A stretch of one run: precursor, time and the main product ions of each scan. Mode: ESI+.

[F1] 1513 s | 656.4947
strong (>30%): 656.4928
medium (5-30%): 273.2079 301.1462 311.1306 331.2394 365.2960 635.4214 639.4708 640.4469 641.4625 653.3806 654.4090
weak (<5%): 157.1187 321.1010 349.2597 364.1432 411.3845 636.4420

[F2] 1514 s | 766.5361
strong (>30%): 766.5314
medium (5-30%): 291.2339 392.2521 423.3128 469.3195 582.4065 749.4991 750.5101 751.5119
weak (<5%): 102.0563 299.1983 335.2567 336.2827 424.3076 425.3224 577.5239 578.5084 583.4127

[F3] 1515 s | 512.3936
strong (>30%): 103.0353 287.2542 327.2053 341.1807 495.3815 496.3882
medium (5-30%): 105.0845 133.1013 275.0936 283.1691 295.1710 301.2732 323.2350 330.2861 425.3014 497.3595 510.2938 510.5262

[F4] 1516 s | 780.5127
strong (>30%): 780.5027
medium (5-30%): 103.0343 370.2716 763.4849 764.4868
weak (<5%): 104.0435 121.0732 130.0509 291.2288 363.2511 375.2358 418.2412 434.2051 455.2623 719.4744 730.3432 762.3412 767.6755

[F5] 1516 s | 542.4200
strong (>30%): 371.2278 525.3948
medium (5-30%): 133.0845 273.1412 287.2590 309.1891 327.2039 372.2323 384.3131 386.3177 406.3444 437.3540 493.3628 504.3419 511.3854 523.3607 526.3943 540.3082

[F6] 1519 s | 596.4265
strong (>30%): 323.2469 370.2543 483.3336 581.4065
medium (5-30%): 121.0391 132.0400 146.0602 305.1723 309.1741 309.3588 311.1270 311.7499 361.2877 415.2662 484.3207 578.5731 579.3350 583.4436

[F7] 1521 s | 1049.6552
strong (>30%): 1049.6548
medium (5-30%): 707.4343 708.4382 804.4705 805.4844 935.5716
weak (<5%): 463.2493 481.2663 594.3520 595.3372 661.4483 709.4302 732.4794 766.5379 806.4704 822.4816 878.4798 936.5622

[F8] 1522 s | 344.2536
strong (>30%): 314.0992 342.3979
medium (5-30%): 107.0871 107.9339 109.0922 117.0938 129.0624 153.0973 255.1943 283.1475 284.2555 289.1873 296.1803 298.1336 302.1548 315.0869 328.1952 342.2102

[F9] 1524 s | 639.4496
strong (>30%): 105.0597 133.0839 272.1835 299.2138 301.2689 309.1895 317.1258 339.1045 371.2843 427.3380 451.3372 571.3661 589.3762 605.4295 619.3799 624.1216 636.4075 637.4050

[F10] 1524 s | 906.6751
strong (>30%): 117.0872 277.1202 292.2257 293.2207 311.1187 316.1784 408.3114 425.3233 467.4099 473.1984 480.1463 501.3485 502.3177 506.1658 541.3335 633.4222 641.4797 665.3354

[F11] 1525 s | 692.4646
strong (>30%): 692.4598
medium (5-30%): 103.0358 371.2971 551.4933 552.4967 655.4705 675.4278 676.4283
weak (<5%): 119.0781 291.2414 299.2488 485.3215 549.2834 550.2810 654.4760 674.4684 689.5303 690.5187

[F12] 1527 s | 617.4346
strong (>30%): 309.1919 425.2569 443.2611
medium (5-30%): 117.0934 284.0890 288.0852 301.2694 311.1351 314.2354 327.1991 356.2805 370.2646 371.2739 426.2539 521.4010 547.3281 591.3486 615.4324

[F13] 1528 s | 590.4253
strong (>30%): 447.2669 573.3959 590.4260
medium (5-30%): 121.0836 289.1436 291.2292 308.2873 330.1719 335.2441 394.2985 396.3157 412.3222 413.3471 448.2549 574.4098 587.4661 588.3478 588.5070

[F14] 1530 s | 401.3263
strong (>30%): 277.2151 295.2214 365.2843 399.2733
medium (5-30%): 105.0651 106.0737 107.0837 113.1084 278.2168 284.1122 287.2351 296.2280 297.0969 305.2430 347.3123 348.2934 352.2279 366.3032

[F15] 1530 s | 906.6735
strong (>30%): 115.0790 324.2022 328.2595 350.2609 407.2946 423.3040 429.2412 441.2880 443.3394 509.3843 510.3102 553.3156 570.3109 581.3936 625.3254 664.4634 891.6890 892.6898

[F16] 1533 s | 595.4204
strong (>30%): 301.2597 311.1240 376.1864
medium (5-30%): 133.0884 261.2061 265.1599 283.2435 303.1556 305.7389 316.1182 331.1880 336.2753 377.1906 378.1860 564.4139 591.3598 592.3671 593.3903

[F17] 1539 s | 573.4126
strong (>30%): 117.0855 297.2407 301.2733 302.2603 309.2038 353.2074 406.2631 437.3562 459.2772 500.4027 510.3879 528.3942 571.4459
medium (5-30%): 149.0201 289.1487 345.2810 511.3849 529.4069

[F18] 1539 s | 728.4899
strong (>30%): 95.0797 344.2534 483.3347 594.4051 596.4307 728.4893
medium (5-30%): 133.0855 345.2550 353.2111 459.3057 482.3335 503.3059 537.4893 597.4316 695.4791 713.5128 719.9600 726.4114

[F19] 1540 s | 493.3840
strong (>30%): 491.3953 493.3848
medium (5-30%): 130.0346
weak (<5%): 101.0633 105.0672 107.0847 109.0948 119.0817 127.1042 147.0888 279.2014 287.2368 321.1604 336.1870 459.3240 475.3715 476.4095 477.3845

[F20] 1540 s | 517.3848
strong (>30%): 517.3849
medium (5-30%): 103.0349 270.0745 288.0801 300.0943 373.1912 485.3358 500.3216 515.3561
weak (<5%): 102.0638 105.0690 241.1489 284.1216 291.2303 330.1563 361.3079 440.2701 515.7851

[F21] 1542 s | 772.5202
strong (>30%): 339.2749 423.3031 603.5321 772.5193
medium (5-30%): 95.0811 105.0655 109.1016 274.0785 296.1612 301.6983 309.1861 311.1210 361.3014 424.3255 437.3480 528.4073 604.5678 764.0389

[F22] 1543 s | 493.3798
strong (>30%): 491.3881 493.3836
medium (5-30%): 101.0576 130.0386 278.1024 358.2082
weak (<5%): 95.0866 102.0680 107.0820 117.0842 119.0887 279.1104 382.1762 439.3486 459.3138 460.3612 476.3915 491.2109

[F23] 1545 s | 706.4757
strong (>30%): 95.0839 105.0651 109.0995 295.6903 296.1981 327.2134 698.9518 699.4611 704.4034 706.4742
medium (5-30%): 274.1978 301.1548 316.1204 391.2982 440.1248 521.4075 696.4476 703.5139

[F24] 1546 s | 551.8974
strong (>30%): 550.3763
medium (5-30%): 102.0692 109.0238 133.0888 265.1115 301.1772 301.2897 309.1822 311.2952 369.3034 371.2354 377.2092 397.2312 405.2290 413.1988 414.2679 423.3036 549.4217

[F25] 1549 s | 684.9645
strong (>30%): 95.0766 109.0947 123.1167 133.0879 267.2645 309.1963 353.2047 397.2493 403.2807 405.2885 503.2966 567.3925 652.4221 653.4116 675.9571 679.4172 682.4598 683.3869

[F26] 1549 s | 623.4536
strong (>30%): 120.0395 132.0370 291.2155 311.1275 312.1518 321.1723 323.1965 347.1074 349.2634 399.2823 407.2939 440.3004 509.4470 545.3352 584.2653 588.3132 589.4055 605.3990

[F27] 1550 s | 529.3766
strong (>30%): 133.0938 273.1402 301.2666 353.2250 377.2170 384.3028 457.3171 511.3863 527.3408
medium (5-30%): 109.1185 113.1346 177.0968 278.1237 327.2102 359.2486 363.3041 495.4128 503.2995

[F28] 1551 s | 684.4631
strong (>30%): 95.0807 105.0667 133.0829 441.2893 524.8387
medium (5-30%): 107.0729 113.0940 267.2775 283.1734 293.0904 353.2294 391.2707 397.2239 503.3453 523.3857 564.3595 611.4296 676.9268

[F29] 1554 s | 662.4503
strong (>30%): 95.0821 109.1067 123.1130 133.0825 267.2656 317.6949 327.2115 353.2136 397.2299 503.3036 564.3694 626.5115 644.5172 645.5086 652.4019 653.9201 660.4215
medium (5-30%): 309.1791

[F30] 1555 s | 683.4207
strong (>30%): 105.0694 681.5036 683.4208
medium (5-30%): 106.0672 277.0878 283.1688 295.2041 302.1007 303.1090 311.1561 371.2264 397.2372 439.2385 511.4511 527.3105 537.3179 668.4181 680.4602

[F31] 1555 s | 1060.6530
strong (>30%): 1041.6705 1042.6847 1060.6420
medium (5-30%): 342.2220 343.2306 455.2940 456.2999 457.3067 569.4023 682.4642 699.4608 700.4634 701.4842 705.4192 721.4421 818.4818 819.4824 949.5918

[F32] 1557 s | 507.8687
strong (>30%): 133.0838 301.2701 309.1961 327.2012 503.3111
medium (5-30%): 102.0612 117.0858 287.1460 301.1447 369.2020 406.2248 421.2227 455.3306 457.3594 495.3920 505.2866 505.3986 506.3663

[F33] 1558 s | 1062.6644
strong (>30%): 1062.6626
medium (5-30%): 370.2501 721.4468 818.4913 819.5107 1060.6511
weak (<5%): 343.2218 356.2492 423.2918 426.2260 444.2807 473.2890 542.1542 593.3451 604.4119 605.4007 705.4241 722.4789

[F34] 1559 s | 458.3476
strong (>30%): 315.1812 438.4283
medium (5-30%): 121.0619 291.2346 316.1842 439.4311 441.3255 442.3206
weak (<5%): 105.0649 107.0786 112.0734 133.0813 271.1565 292.2336 335.2659 420.4144 440.4345 456.4283

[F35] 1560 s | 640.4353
strong (>30%): 105.0682 109.1004 267.2619 303.1131 316.1161 337.2966 353.2117 624.3496 640.4417
medium (5-30%): 95.0839 133.0855 285.0984 397.2465 443.3444 481.2973 483.2615 606.3365 626.3444

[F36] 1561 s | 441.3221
strong (>30%): 105.0680 296.2889 301.1799 315.1802 380.3871 381.3918 439.3083
medium (5-30%): 98.0908 109.0917 129.0591 291.2183 325.0887 371.3269 383.1421 386.2999 389.2970 426.3108 439.4388

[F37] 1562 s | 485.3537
strong (>30%): 105.0684 109.1001 133.0811 169.1950 267.1613 301.2795 309.1891 311.2126 319.2801 347.2448 353.2205 415.2698 459.2663 464.4494 465.4390 482.5256 483.3547 483.5287

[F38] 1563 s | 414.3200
strong (>30%): 271.1548
medium (5-30%): 103.0464 121.0627 269.1044 272.1521 291.2288 363.3144 397.2932
weak (<5%): 91.0494 93.0627 105.0733 119.0833 133.0895 270.1061 273.1512 283.1156 395.2085 396.2134

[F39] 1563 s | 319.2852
strong (>30%): 285.2433
medium (5-30%): 91.0494 97.1067 106.0743 110.1100 137.1309 218.1007 266.0306 268.0630 270.1797 286.2372 288.1974 289.0722 293.1805 317.1216 317.2462 319.2830
weak (<5%): 286.8462

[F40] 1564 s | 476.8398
strong (>30%): 107.0864 119.0896 300.2008 327.1985 338.2381 339.2110 343.1302 385.1240 413.1055 440.3025 443.1334 443.3232 457.2146 457.3576 458.3099 461.2544 475.1449 475.3233

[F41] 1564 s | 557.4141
strong (>30%): 117.0886 279.1848 291.2148 371.2286 407.2950 423.3037 465.3330 539.4085 555.3556
medium (5-30%): 133.0802 278.0948 287.1543 302.1886 326.2120 372.2319 406.2237 439.9870 515.3391

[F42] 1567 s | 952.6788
strong (>30%): 133.0868 301.2730 362.1632 393.3560 439.5291 494.3889 499.3600 527.3968 531.8932 535.3067 551.3726 570.1748 596.4457 654.4127 692.3374 713.4623 735.5089 820.6340

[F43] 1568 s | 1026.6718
strong (>30%): 356.2428 357.2450 469.3252 671.4302 672.4368 681.4774 682.4846 1026.6638
medium (5-30%): 328.2007 441.2726 445.2635 470.3283 558.3530 582.4105 583.4150 673.4357 909.5832 910.5957

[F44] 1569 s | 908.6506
strong (>30%): 260.0831 271.1321 289.1711 317.0982 376.2379 442.2022 449.3044 454.1956 455.3122 477.2711 482.2311 488.3619 495.1344 546.5010 559.3530 729.1628 821.3771 893.6072

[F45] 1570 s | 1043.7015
strong (>30%): 356.2407 441.2701 469.3273 671.4308 672.4355 681.4754 1026.6655 1027.6675
medium (5-30%): 328.1880 357.2436 470.3302 471.3229 582.4091 583.4152 673.4386 682.4792 909.5896 1028.6821

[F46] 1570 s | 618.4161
strong (>30%): 105.0675
medium (5-30%): 106.0690 309.1797 329.1827 353.2224 361.2427 591.3665 615.4548
weak (<5%): 109.0994 133.0899 301.1530 321.2325 391.2918 397.2531 585.3942 598.5005 600.4900 616.4504

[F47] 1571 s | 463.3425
strong (>30%): 133.0833 301.2718 325.2286 459.2740
medium (5-30%): 134.0847 353.2130 362.2263 397.2306 413.2876 415.2549 425.3371 431.1380 441.2814 443.3166 444.3523 445.3418 447.3097 461.2919

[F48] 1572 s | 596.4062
strong (>30%): 105.0711
medium (5-30%): 95.0865 106.0699 109.0999 133.0871 267.2699 309.1981 311.2896 327.1985 353.2136 397.2367 415.2457 428.2538 435.3192 503.3138 547.3326 591.3560 594.5661

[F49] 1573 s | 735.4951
strong (>30%): 735.4863
medium (5-30%): 339.1528 410.2490 411.2578 477.3357 523.3231 524.3322 547.3196 548.3302 590.3958 636.4200 637.4181 732.5463 733.5634
weak (<5%): 380.2418 392.2433 452.2301 720.4887

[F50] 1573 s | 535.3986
strong (>30%): 497.3462 498.3290 533.3392
medium (5-30%): 107.0830 117.1062 263.2329 279.1461 291.2154 309.2151 315.1548 337.2308 339.2316 349.2604 407.2969 425.3231 465.3349 501.2692 533.1758

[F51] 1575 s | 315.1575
strong (>30%): 315.1543
medium (5-30%): 105.0361 115.0737 119.0301 123.0752 131.0266 135.0553 159.0535 254.0455 279.2357 284.0921 296.2520 302.1895 313.1770 313.3627
weak (<5%): 261.2376 276.2326 297.2520

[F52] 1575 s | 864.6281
strong (>30%): 295.1070 546.4965 568.4673 569.4598 848.6113 864.6214
medium (5-30%): 160.1146 309.1268 315.1484 321.2378 395.1964 481.2121 495.2217 509.2144 547.4774 570.4676 787.2808 849.6040

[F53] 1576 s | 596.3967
strong (>30%): 105.0674
medium (5-30%): 106.0686 301.1361 315.1588 316.1530 329.1927
weak (<5%): 103.0451 283.1699 293.1827 302.1455 327.1886 353.2186 373.2191 397.2383 415.2442 436.7825 477.2831 594.3730

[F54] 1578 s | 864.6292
strong (>30%): 546.4764 568.4723 569.4759 848.5909 849.5837
medium (5-30%): 125.1274 133.0792 221.1450 265.1635 356.3834 381.1625 437.2715 481.2085 547.4846 570.4732 596.2712 760.6797 782.3220

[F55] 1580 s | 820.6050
strong (>30%): 820.5955
medium (5-30%): 344.2468 353.2052 423.2961 546.5001 695.4978 714.5057 803.5784 803.7783 804.5742 805.5750
weak (<5%): 123.0377 277.1083 365.3117 385.2934 433.3439 596.4287 807.5544

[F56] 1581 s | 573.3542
strong (>30%): 105.0696
medium (5-30%): 279.1911 280.1860 324.1152 361.2426 371.2200 373.2213 385.2106 553.4356
weak (<5%): 95.0792 103.0455 106.0753 330.1901 363.2487 397.2422 415.2376 477.2732 571.4697

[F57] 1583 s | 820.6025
strong (>30%): 820.5964
medium (5-30%): 803.5650 804.5701 805.5745
weak (<5%): 117.0860 133.0869 301.1807 301.2723 309.1807 353.2195 354.2108 409.3149 423.2937 484.0987 528.4845 546.4769 565.4183 636.3990

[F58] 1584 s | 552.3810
strong (>30%): 105.0663 415.2441 549.4902 550.2108
medium (5-30%): 95.0835 103.0525 106.0688 133.0848 283.0823 288.0956 302.1010 371.2202 384.7279 397.2388 412.1933 413.2245 416.2449 550.3719

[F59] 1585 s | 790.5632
strong (>30%): 603.5319 604.5366 790.5627
medium (5-30%): 103.0416 339.2912 423.3072 546.4843 547.5056 773.5464 774.5420
weak (<5%): 97.0924 109.0990 265.2498 329.2336 381.2796 397.2585 528.4816 775.5306

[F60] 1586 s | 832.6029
strong (>30%): 101.0574 423.3072 832.5961
medium (5-30%): 102.0627 299.2570 424.3249 433.3245 435.1913
weak (<5%): 117.0833 277.1425 284.1576 421.3003 422.2826 423.4555 434.4119 546.4771 568.4713 817.5840

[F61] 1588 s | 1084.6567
strong (>30%): 105.0679 1084.6494
medium (5-30%): 133.0808 329.1876 370.2560 373.2255 546.4803 547.4944 1067.6285 1068.6531
weak (<5%): 253.1550 311.1689 456.2463 497.3121 540.3271 552.2501 611.3886 1081.6627

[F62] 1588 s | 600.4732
strong (>30%): 415.2532 600.4658
medium (5-30%): 371.2202 416.2527 583.4468
weak (<5%): 133.0896 149.0225 283.1672 299.1750 309.1860 327.2017 329.1979 417.2613 565.3902 584.4448 587.4070 597.3888 598.3920

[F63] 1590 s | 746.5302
strong (>30%): 746.5305
medium (5-30%): 103.0362 729.5087 730.5079
weak (<5%): 117.0881 301.2740 309.1857 323.1743 341.1774 411.2140 421.3009 515.3178 561.2991 568.4623 569.4703 731.5331 743.5863 744.5458

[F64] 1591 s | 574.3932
strong (>30%): 105.0695
medium (5-30%): 106.0746 109.1032 119.0815 133.0874 134.0847 293.2849 301.1345 353.2071 373.2138 397.2410 437.2173 503.3394 528.2232 529.2250 571.4635 572.3824 574.3900

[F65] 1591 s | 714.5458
strong (>30%): 331.2518 697.5115 698.4968 712.5192
medium (5-30%): 157.1237 309.2327 318.7141 327.1987 332.2879 367.2516 423.3001 433.3374 505.3708 517.2751 523.4276 695.3965 699.4914 711.6539

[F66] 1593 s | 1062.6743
strong (>30%): 1062.6671
medium (5-30%): 707.4315 818.4894
weak (<5%): 463.2529 546.4973 547.4905 594.3575 708.4355 709.4521 746.5010 819.4983 820.4930 878.4796 949.5861 950.5854 951.5941 1043.6832 1044.6633

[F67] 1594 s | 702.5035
strong (>30%): 702.5046
medium (5-30%): 103.0365 685.4767 686.4920
weak (<5%): 117.0889 133.0788 279.1488 301.2715 302.2797 323.1678 367.1948 411.2110 495.3780 503.3153 517.2874 684.5446 687.4976 700.4050

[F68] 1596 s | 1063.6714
strong (>30%): 1063.6687
medium (5-30%): 707.4301 708.4349 818.4893 819.4877 949.5777
weak (<5%): 463.2457 481.2614 594.3476 595.3558 709.4308 746.5016 820.4940 836.5052 878.4670 950.5798 951.5987 1044.7072

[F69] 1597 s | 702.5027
strong (>30%): 702.5067
medium (5-30%): 103.0371 685.4849 686.4927
weak (<5%): 133.0888 265.1663 279.1441 301.2784 315.2907 323.1761 367.1981 411.2273 455.2495 503.3103 517.2900 639.4462 687.5120 700.3890

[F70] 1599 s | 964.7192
strong (>30%): 117.0877 948.6793 964.7158
medium (5-30%): 97.0562 103.0356 118.0908 271.2417 329.1891 331.2537 403.2734 417.0447 465.3220 582.4450 902.8633 930.6417 949.6819 950.6663 962.6100

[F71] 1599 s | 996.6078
strong (>30%): 105.0674
medium (5-30%): 106.0765 109.0844 117.0897 133.0802 251.1524 267.1714 327.1621 329.1932 330.1891 373.2103 452.4365 546.4767 547.4829 979.5853 980.5619 981.6526 982.6316

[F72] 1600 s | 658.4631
strong (>30%): 103.0381 641.4574 642.4713
medium (5-30%): 105.0463 279.1465 301.2766 315.2840 323.1733 345.3051 367.1951 427.2545 429.2302 459.2746 473.2591 474.2653 643.4858 655.5230 656.5352

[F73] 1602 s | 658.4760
strong (>30%): 658.4806
medium (5-30%): 103.0357 301.2664 459.2780 641.4616 642.4628
weak (<5%): 133.0861 283.1784 302.2795 309.1974 315.2964 323.1619 327.2115 473.2554 474.2535 643.4769 655.5198 656.5269

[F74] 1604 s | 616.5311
strong (>30%): 598.5176 599.5194 616.5270
medium (5-30%): 100.0727 600.5221
weak (<5%): 95.0812 103.0356 107.0814 109.1008 112.0731 114.0884 123.1163 130.0830 580.5122 581.5131 597.4468 601.5305 614.4654

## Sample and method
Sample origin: Streptomyces
Mass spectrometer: micrOTOF-Q II
Study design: Marine bacteria isolates were grown in A1 liquid medium and extracted with ethyl acetate for molecular networking. Isolates are annotated with insecticidal and cytotoxic activity and origin.
Sample: insecticidal activity class: C; extract: ethyl acetate; medium: A1 liquid medium; method: C18 reverse phase, ESI positive, micrOTOF-Q II; material: bacterial culture extract; setting: deep sea
Dataset: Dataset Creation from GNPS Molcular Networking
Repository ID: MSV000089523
